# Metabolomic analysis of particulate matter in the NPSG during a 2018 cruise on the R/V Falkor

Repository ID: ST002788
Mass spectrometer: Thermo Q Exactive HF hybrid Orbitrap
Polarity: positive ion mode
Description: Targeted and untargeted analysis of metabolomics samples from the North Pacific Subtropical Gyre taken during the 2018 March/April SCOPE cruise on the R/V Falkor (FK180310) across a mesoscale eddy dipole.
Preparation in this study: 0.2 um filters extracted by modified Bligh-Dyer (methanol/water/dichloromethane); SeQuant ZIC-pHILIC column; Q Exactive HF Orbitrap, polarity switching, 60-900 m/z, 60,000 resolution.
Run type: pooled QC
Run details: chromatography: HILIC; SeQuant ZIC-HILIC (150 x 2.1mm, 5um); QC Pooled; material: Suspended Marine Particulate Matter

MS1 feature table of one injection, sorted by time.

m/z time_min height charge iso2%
122.105 17.42 3.3e4 - -
325.202 17.43 3.6e4 - -
84.081 17.43 3.3e4 - -
228.160 17.45 3.7e4 - -
280.176 17.46 4.1e4 - -
231.116 17.48 6.2e4 - -
177.091 17.48 3.2e4 - -
149.023 17.49 1.7e5 - -
145.935 17.49 4.7e4 - -
183.078 17.49 4.5e4 - -
229.107 17.51 3.9e4 - -
299.149 17.51 3.8e4 - -
138.066 17.51 3.8e4 - -
160.097 17.51 3.7e4 - -
241.004 17.51 3.4e4 - -
114.956 17.51 3.4e4 - -
95.050 17.53 7.8e4 - -
140.082 17.53 6.9e4 - -
297.170 17.53 4.5e4 - -
410.239 17.53 3.8e4 - -
360.202 17.53 3.6e4 - -
149.133 17.53 3.6e4 - -
132.965 17.53 3.5e4 - -
366.213 17.53 3.4e4 - -
119.069 17.54 4.4e4 - -
313.165 17.54 4.1e4 - -
117.103 17.57 3.4e4 - -
142.048 17.59 3.4e4 - -
198.009 17.60 1.6e5 - -
501.914 17.60 3.5e4 - -
96.089 17.60 3.4e4 - -
397.972 17.60 3.2e4 - -
245.139 17.63 5.5e4 - -
394.244 17.63 4.3e4 - -
275.149 17.63 4.1e4 - -
173.117 17.63 3.7e4 - -
126.035 17.63 3.3e4 - -
165.051 17.65 1.9e5 - -
418.244 17.65 4.1e4 - -
214.144 17.65 4.1e4 - -
208.040 17.65 4.0e4 - -
177.091 17.65 3.9e4 - -
226.144 17.65 3.8e4 - -
126.092 17.66 4.2e4 - -
414.981 17.68 4.3e4 - -
225.149 17.68 3.3e4 - -
179.143 17.69 5.0e4 - -
114.956 17.69 4.2e4 - -
232.118 17.69 3.5e4 - -
188.092 17.69 3.3e4 - -
227.417 17.69 3.2e4 - -
212.986 17.71 8.4e4 - -
106.066 17.71 4.6e4 - -
294.191 17.71 4.1e4 - -
390.212 17.71 4.0e4 - -
137.060 17.71 3.7e4 - -
332.171 17.71 3.6e4 - -
207.138 17.71 3.3e4 - -
94.547 17.72 2.4e5 - -
196.133 17.72 4.7e4 - -
167.143 17.72 4.1e4 - -
325.202 17.72 3.7e4 - -
239.964 17.72 3.4e4 - -
207.102 17.72 3.4e4 - -
501.914 17.74 4.2e4 - -
224.128 17.74 4.0e4 - -
382.244 17.75 5.6e4 - -
138.055 17.75 3.4e4 - -
227.212 17.75 3.4e4 - -
261.134 17.77 4.0e4 - -
299.149 17.78 3.5e4 - -
83.050 17.80 4.3e4 - -
374.218 17.80 3.9e4 - -
125.020 17.80 3.4e4 - -
208.040 17.80 3.3e4 - -
95.050 17.81 6.8e4 - -
243.207 17.81 4.2e4 - -
315.180 17.81 4.2e4 - -
192.102 17.81 3.5e4 - -
138.066 17.81 3.3e4 - -
115.558 17.83 3.9e4 - -
360.238 17.84 3.4e4 - -
241.019 17.86 1.7e5 - -
335.189 17.86 3.5e4 - -
277.199 17.86 3.4e4 - -
172.133 17.87 8.1e4 - -
309.041 17.87 3.9e4 - -
167.071 17.87 3.3e4 - -
158.027 17.87 3.2e4 - -
160.097 17.89 4.2e4 - -
220.118 17.89 3.4e4 - -
95.546 17.91 3.6e4 - -
334.223 17.91 3.6e4 - -
295.191 17.91 3.3e4 - -
253.180 17.91 3.2e4 - -
128.020 17.92 3.7e4 - -
90.056 17.92 3.4e4 - -
83.015 17.94 1.7e5 - -
127.112 17.94 4.4e4 - -
176.026 17.94 4.1e4 - -
199.006 17.95 1.9e5 - -
228.196 17.95 1.4e5 - -
171.960 17.95 1.1e5 - -
173.993 17.95 1.1e5 - -
165.114 17.95 3.8e4 - -
98.097 17.95 3.6e4 - -
261.134 17.95 3.4e4 - -
114.956 17.95 3.3e4 - -
94.547 17.97 2.3e5 - -
95.050 17.97 8.2e4 - -
105.954 17.97 4.4e4 - -
360.202 17.97 4.3e4 - -
251.128 17.97 3.9e4 - -
436.254 17.97 3.8e4 - -
256.264 17.97 3.8e4 - -
140.107 17.97 3.5e4 - -
227.212 17.97 3.4e4 - -
366.213 17.98 3.9e4 - -
337.205 18.00 3.5e4 - -
253.965 18.01 9.2e4 - -
332.171 18.01 4.0e4 - -
253.180 18.01 3.5e4 - -
352.233 18.01 3.4e4 - -
126.035 18.03 3.4e4 - -
153.128 18.04 3.5e4 - -
228.160 18.06 3.6e4 - -
275.149 18.06 3.3e4 - -
192.062 18.09 1.7e5 - -
280.176 18.09 4.1e4 - -
154.948 18.09 4.1e4 - -
142.048 18.09 3.8e4 - -
95.049 18.10 6.2e4 - -
173.117 18.10 3.8e4 - -
216.123 18.12 3.5e4 - -
243.207 18.12 3.3e4 - -
152.039 18.13 4.1e4 - -
140.015 18.13 3.8e4 - -
183.078 18.15 4.8e4 - -
254.999 18.15 3.8e4 - -
136.022 18.15 3.2e4 - -
185.026 18.16 5.7e4 - -
147.117 18.16 4.3e4 - -
209.154 18.16 4.0e4 - -
183.034 18.16 3.7e4 - -
167.143 18.16 3.5e4 - -
227.212 18.16 3.4e4 - -
201.039 18.18 1.8e5 - -
165.114 18.18 3.4e4 - -
153.128 18.19 3.6e4 - -
165.128 18.19 3.3e4 - -
325.202 18.19 3.2e4 - -
126.103 18.21 2.2e5 - -
62.983 18.21 1.7e5 - -
103.087 18.21 1.5e5 - -
73.077 18.21 1.2e5 - -
102.067 18.21 8.1e4 - -
131.082 18.21 7.0e4 - -
141.014 18.21 5.0e4 - -
237.001 18.21 4.7e4 - -
117.103 18.21 4.3e4 - -
223.021 18.21 4.1e4 - -
139.087 18.21 3.4e4 - -
95.050 18.25 7.6e4 - -
94.546 18.27 2.4e5 - -
112.062 18.29 5.6e4 - -
224.037 18.29 4.2e4 - -
95.546 18.29 3.4e4 - -
360.238 18.29 3.3e4 - -
251.128 18.30 3.4e4 - -
338.218 18.30 3.3e4 - -
311.186 18.33 4.0e4 - -
225.123 18.33 3.3e4 - -
273.134 18.35 3.3e4 - -
95.049 18.36 7.5e4 - -
278.212 18.36 3.7e4 - -
266.160 18.36 3.7e4 - -
360.202 18.36 3.4e4 - -
420.260 18.38 3.7e4 - -
406.244 18.38 3.4e4 - -
153.102 18.38 3.3e4 - -
173.117 18.39 4.4e4 - -
315.181 18.39 3.8e4 - -
366.213 18.39 3.8e4 - -
160.097 18.39 3.4e4 - -
290.269 18.41 4.8e4 - -
184.105 18.41 3.7e4 - -
154.005 18.47 4.8e4 - -
139.087 18.47 3.3e4 - -
83.050 18.47 3.2e4 - -
498.951 18.48 4.1e4 - -
220.118 18.50 3.3e4 - -
157.980 18.51 8.4e4 - -
190.957 18.51 6.5e4 - -
304.212 18.51 3.3e4 - -
411.990 18.53 6.1e4 - -
163.133 18.53 3.8e4 - -
314.002 18.54 1.2e5 - -
253.180 18.54 3.6e4 - -
391.285 18.57 5.2e4 - -
152.082 18.57 4.6e4 - -
